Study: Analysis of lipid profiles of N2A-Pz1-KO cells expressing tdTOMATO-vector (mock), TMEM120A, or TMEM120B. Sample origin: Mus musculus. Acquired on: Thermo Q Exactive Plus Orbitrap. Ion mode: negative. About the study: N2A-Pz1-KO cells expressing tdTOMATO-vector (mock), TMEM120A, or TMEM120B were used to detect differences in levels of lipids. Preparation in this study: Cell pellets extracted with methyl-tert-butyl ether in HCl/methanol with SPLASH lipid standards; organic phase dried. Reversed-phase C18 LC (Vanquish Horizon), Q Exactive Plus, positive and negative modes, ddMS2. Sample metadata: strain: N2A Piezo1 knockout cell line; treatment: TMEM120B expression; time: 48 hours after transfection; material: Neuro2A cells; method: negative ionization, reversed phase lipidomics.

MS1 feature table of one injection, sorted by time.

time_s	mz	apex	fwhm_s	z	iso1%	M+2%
637	564.2838	5.0e4	15	-	-	-
637	752.3371	1.2e5	13	-	-	-
638	233.0452	4.4e4	7	-	-	-
639	670.3309	2.5e5	15	-	-	-
639	556.3410	1.6e5	12	-	-	-
639	311.2050	1.5e5	12	-	-	-
639	373.3071	9.4e4	11	1	29	-
639	768.5058	6.6e4	21	-	-	-
639	650.3438	5.2e4	7	-	-	-
639	589.3315	2.3e5	15	1	23	-
639	766.4899	4.3e4	15	-	-	-
640	736.4778	4.6e4	15	1	49	-
640	557.3444	5.3e4	13	-	-	-
640	753.3405	4.2e4	13	-	-	-
641	489.3432	7.9e4	13	-	-	-
641	834.3390	4.6e4	15	-	-	-
642	228.2050	1.8e5	6	-	-	-
643	634.4089	1.5e5	11	1	48	-
643	732.4053	1.1e5	11	-	-	-
643	814.4097	4.8e4	8	-	-	-
644	624.3883	7.4e4	10	1	38	-
644	597.3964	4.3e4	12	-	-	-
644	650.4013	2.8e5	12	1	43	7
645	642.4351	3.0e5	11	1	39	10
645	306.0449	1.4e5	68	-	-	-
645	226.0577	1.4e5	18	-	-	-
645	554.3828	7.2e4	11	-	-	-
645	678.4366	6.6e4	13	-	-	-
645	216.0384	1.2e5	82	-	-	-
645	218.0335	4.3e4	8	-	-	-
646	439.3065	2.0e5	19	1	28	-
646	733.4087	4.7e4	10	-	-	-
646	544.3534	4.7e4	6	-	-	-
646	724.4396	4.3e4	10	-	-	-
646	397.2360	8.3e4	11	-	-	-
647	220.0274	2.0e5	2	1	12	-
647	389.2308	9.3e4	10	1	27	-
647	596.3929	8.2e4	13	-	-	-
647	338.1948	8.0e4	11	-	-	-
647	401.2905	4.7e4	12	-	-	-
647	467.3003	4.7e4	8	-	-	-
647	663.2325	4.5e4	12	-	-	-
647	499.2263	1.6e5	13	-	-	-
647	433.3323	1.1e5	10	-	-	-
647	369.2453	1.0e5	10	-	-	-
647	581.2294	9.1e4	16	-	-	-
647	413.2523	8.9e4	8	1	25	-
647	357.2490	5.8e4	13	-	-	-
647	304.0522	5.5e4	67	-	-	-
647	479.2389	4.6e4	10	1	29	-
647	233.0453	4.2e4	6	-	-	-
648	220.0268	2.4e5	8	1	10	-
648	314.2383	1.2e5	12	1	25	74
648	391.2620	8.9e4	10	-	-	-
648	417.2233	2.9e5	14	-	-	-
648	464.3145	2.6e5	10	1	24	-
648	425.3038	1.1e5	10	-	-	-
648	752.4745	7.6e4	9	-	-	-
648	393.2121	6.4e4	10	-	-	-
648	473.2825	5.3e4	7	-	-	-
649	349.2050	2.2e5	13	1	16	-
649	299.2591	1.8e5	11	-	-	-
649	321.2045	5.9e4	7	-	-	-
649	427.3007	4.2e4	9	-	-	-
649	500.2297	4.9e4	12	-	-	-
649	726.4936	4.1e4	16	-	-	-
650	418.2267	8.2e4	10	-	-	-
650	264.0337	7.6e4	34	-	-	-
650	435.3326	7.0e4	9	1	37	-
650	753.4780	4.5e4	7	-	-	-
650	311.1756	4.4e4	13	-	-	-
650	389.3270	6.9e4	9	-	-	-
650	468.3364	6.4e4	9	-	-	-
650	511.3637	5.4e4	7	-	-	-
650	507.4417	4.2e4	6	-	-	-
651	630.3365	6.4e4	9	1	32	-
651	614.3442	1.5e5	11	1	32	-
651	548.3329	1.4e5	11	1	39	-
651	696.3483	5.4e4	9	1	52	-
651	594.4135	4.2e4	13	-	-	-
652	217.0030	2.5e5	24	-	-	-
652	740.5090	1.2e5	14	1	48	-
653	291.0074	1.4e5	33	-	-	-
653	306.0263	5.4e4	33	-	-	-
654	469.0291	1.5e5	64	-	-	-
655	465.3217	4.9e4	5	-	-	-
656	373.0103	1.1e5	35	-	-	-
656	347.2416	1.3e5	10	1	19	-
656	405.2233	8.3e4	9	-	-	-
657	346.2452	7.9e4	11	-	-	-
658	323.2202	2.1e5	11	1	18	-
658	487.2264	5.1e4	8	-	-	-
659	784.5274	4.8e4	15	-	-	-
659	471.2514	4.3e4	3	-	-	-
660	491.2389	1.1e5	10	1	29	-
660	423.2207	7.1e4	10	-	-	-
660	573.2420	5.0e4	7	-	-	-
660	467.2276	4.5e4	5	-	-	-
660	465.3222	6.3e4	9	-	-	-
660	265.0300	5.1e4	37	-	-	-
660	658.4086	4.6e4	9	-	-	-
661	432.2610	3.0e5	9	1	36	68
661	581.3654	8.3e4	4	-	-	-
661	412.2103	5.9e4	7	-	-	-
661	652.4193	4.7e4	6	-	-	-
661	365.2066	4.2e4	6	-	-	-
661	467.2385	2.3e5	13	-	-	-
661	549.2416	1.1e5	12	-	-	-
661	337.2051	5.0e4	10	-	-	-
661	794.5209	4.4e4	12	-	-	-
662	491.3587	2.4e5	12	1	29	-
662	325.2745	9.1e4	11	-	-	-
662	279.3789	8.4e4	6	-	-	-
662	446.3307	7.3e4	4	-	-	-
662	303.0653	7.2e4	8	-	-	-
662	252.0015	7.0e4	59	-	-	-
662	533.4572	5.7e4	5	-	-	-
662	243.2239	5.6e4	10	-	-	-
662	365.2503	2.6e5	8	1	20	50
662	580.3617	2.4e5	14	-	-	-
662	339.2094	2.3e5	10	1	25	37
662	337.1914	1.6e5	13	-	-	-
662	687.4594	1.3e5	11	-	-	-
662	349.1704	1.2e5	7	-	-	-
662	443.2276	1.1e5	8	-	-	-
662	746.4653	9.2e4	4	-	-	-
662	454.2641	9.0e4	7	-	-	-
662	447.2515	8.7e4	12	-	-	-
662	364.2539	6.2e4	6	-	-	-
662	252.9979	6.2e4	88	-	-	-
662	457.2434	4.9e4	7	-	-	-
662	263.0372	4.6e4	63	-	-	-
662	477.3701	4.6e4	6	-	-	-
662	461.2745	4.5e4	7	-	-	-
663	607.4726	2.4e5	7	1	29	-
663	399.2206	2.3e5	10	-	-	-
663	423.2514	1.9e5	13	-	-	-
663	339.2538	1.4e5	8	-	-	-
663	606.4581	1.3e5	8	-	-	-
663	419.1945	9.9e4	11	-	-	-
663	387.2630	9.0e4	6	-	-	-
663	711.4591	7.6e4	6	-	-	-
663	631.4732	6.9e4	8	-	-	-
663	391.2463	6.7e4	8	-	-	-
663	413.2493	6.6e4	11	-	-	-
663	377.2172	5.6e4	5	-	-	-
663	631.2452	4.4e4	15	-	-	-
663	280.9783	4.2e4	6	-	-	-
663	629.4549	1.7e5	8	1	43	-
663	363.2095	1.4e5	8	-	-	-
663	401.2695	9.8e4	11	-	-	-
663	429.2233	8.5e4	15	-	-	-
663	351.1676	8.1e4	9	-	-	-
663	280.3866	4.8e4	9	-	-	-
663	259.2338	4.8e4	9	-	-	-
663	221.0465	4.3e4	3	-	-	-
663	479.3740	4.2e4	9	-	-	-
664	388.2103	1.4e5	8	1	32	-
664	347.2200	1.3e5	8	-	-	-
664	325.2382	1.0e5	10	-	-	-
664	403.2640	8.4e4	8	-	-	-
664	418.2313	7.6e4	5	-	-	-
664	635.2907	6.4e4	10	-	-	-
664	459.2130	5.7e4	14	-	-	-
664	210.9865	5.2e4	7	-	-	-
664	389.2502	4.6e4	10	-	-	-
664	437.2219	4.2e4	13	-	-	-
664	444.2423	2.4e5	12	1	21	-
664	520.3404	1.0e5	11	-	-	-
664	473.3058	1.0e5	11	-	-	-
664	357.2452	9.4e4	7	-	-	-
664	317.2063	7.8e4	8	-	-	-
664	283.2430	7.3e4	8	-	-	-
664	468.2423	7.2e4	10	-	-	-
664	455.2606	7.0e4	8	-	-	-
664	653.4549	5.5e4	8	-	-	-
664	506.2577	5.2e4	6	-	-	-
664	467.3148	5.2e4	7	-	-	-
664	607.4613	4.3e4	6	-	-	-
665	383.2646	2.3e5	11	-	-	-
665	663.4577	2.3e5	9	1	47	-
665	419.2276	2.2e5	9	1	15	-
665	389.2362	1.3e5	9	-	-	-
665	446.2134	8.3e4	11	-	-	-
665	769.4638	7.4e4	7	-	-	-
665	688.4627	6.6e4	7	-	-	-
665	427.3045	6.2e4	8	-	-	-
665	223.0065	5.8e4	17	-	-	-
665	550.2451	5.6e4	8	-	-	-
665	215.1288	4.9e4	9	-	-	-
665	371.2201	4.8e4	12	-	-	-
665	605.4546	2.5e5	9	-	-	-
665	407.2647	1.5e5	10	-	-	-
665	745.4617	1.4e5	8	-	-	-
665	282.2428	1.2e5	7	-	-	-
665	386.3274	1.0e5	11	-	-	-
665	526.2451	9.5e4	12	-	-	-
665	377.2097	9.2e4	7	-	-	-
665	232.0852	6.9e4	12	-	-	-
665	339.1884	5.9e4	9	-	-	-
